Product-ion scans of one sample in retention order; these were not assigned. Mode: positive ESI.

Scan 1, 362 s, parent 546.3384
s 40-100%: [184.067]
m 10-40%: [104.102,546.337]
w 0-10%: [146.977,185.070,339.280,528.328,124.995,485.249,105.105,258.099,166.057,340.282,363.277,486.255,529.325,544.322,469.252,186.071,121.095]

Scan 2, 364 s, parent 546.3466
s 40-100%: [184.070]
m 10-40%: [104.104,339.283,546.346,459.240]
w 0-10%: [146.978,124.996,195.000,485.252,185.072,207.994,120.965,258.107,340.284,475.207,166.059,176.986,544.330,460.244,457.197,528.337,189.983]

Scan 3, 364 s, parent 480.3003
s 40-100%: [339.284,184.070,104.104]
m 10-40%: [340.286,124.997,308.290]
w 0-10%: [265.250,166.060,95.082,337.267,135.114,341.291,155.007,185.070,121.100,247.237,98.980,309.295,105.108,216.059,149.131,109.099]

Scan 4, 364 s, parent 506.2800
s 40-100%: [445.262,184.070,446.263]
m 10-40%: [104.104,313.267,504.340,98.061,475.203,146.978,447.268,463.269,166.063,240.098,459.229,163.146,457.201,429.313,377.183,295.047,46.949]
w 0-10%: [178.130,499.351]

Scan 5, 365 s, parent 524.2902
s 40-100%: [339.284]
m 10-40%: [184.070,340.287,155.007,352.278,173.018,98.982]
w 0-10%: [265.247,124.996,353.281,106.047,341.291,306.275,135.114,109.098,185.073,247.238,123.114,97.098,419.248,121.098,149.131]

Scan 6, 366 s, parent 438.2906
s 40-100%: [266.280]
m 10-40%: [284.290,267.283]
w 0-10%: [438.290,155.007,364.254,420.280,285.293,98.981,142.023,268.284,365.259,421.283]

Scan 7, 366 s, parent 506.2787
s 40-100%: [445.260,184.071]
m 10-40%: [446.266,313.266,104.107,460.241,447.265,339.285,266.278,314.268,124.996]
w 0-10%: [504.337,146.977,340.289,475.209,445.318,429.305,207.942,157.014,111.983,491.178,105.023]

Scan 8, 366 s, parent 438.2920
s 40-100%: [266.280]
m 10-40%: [284.289,267.282]
w 0-10%: [438.289,155.007,364.253,420.278,285.292,98.981,268.286]

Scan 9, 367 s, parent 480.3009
s 40-100%: [339.283]
m 10-40%: [340.286,308.288,184.069,104.104]
w 0-10%: [265.247,124.997,155.007,309.291,135.114,341.289,121.097,216.058,109.098,98.981,247.236,173.017,166.059,149.129,95.083,142.022]

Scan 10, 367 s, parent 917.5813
s 40-100%: [480.299,339.283,438.289]
m 10-40%: [462.288,481.301,340.285,439.292,266.279]
w 0-10%: [284.288,420.277,482.351,419.246,463.290,216.058,308.288,155.007,482.305,341.289,265.248,440.295,267.281,198.048]

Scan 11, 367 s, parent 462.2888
s 40-100%: [417.228,176.988]
m 10-40%: [418.233,337.264]
w 0-10%: [145.993,460.268,194.998,178.994,121.099,266.273,308.288,419.235,177.996,290.279,263.231,399.220,319.252,306.898,309.298,135.120,142.060,370.965]

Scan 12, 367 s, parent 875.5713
s 40-100%: [438.290]
m 10-40%: [266.279,439.292,420.279,284.289]
w 0-10%: [267.282,364.253,155.007,421.282,285.292,440.295,395.246,198.049,142.023,297.273]

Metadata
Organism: Homo sapiens
Instrument: maXis
Method: organic extract, maXis
Material: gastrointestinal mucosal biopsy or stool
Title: Human dataset
Keywords: Human, Gastrointestinal tract
Accession: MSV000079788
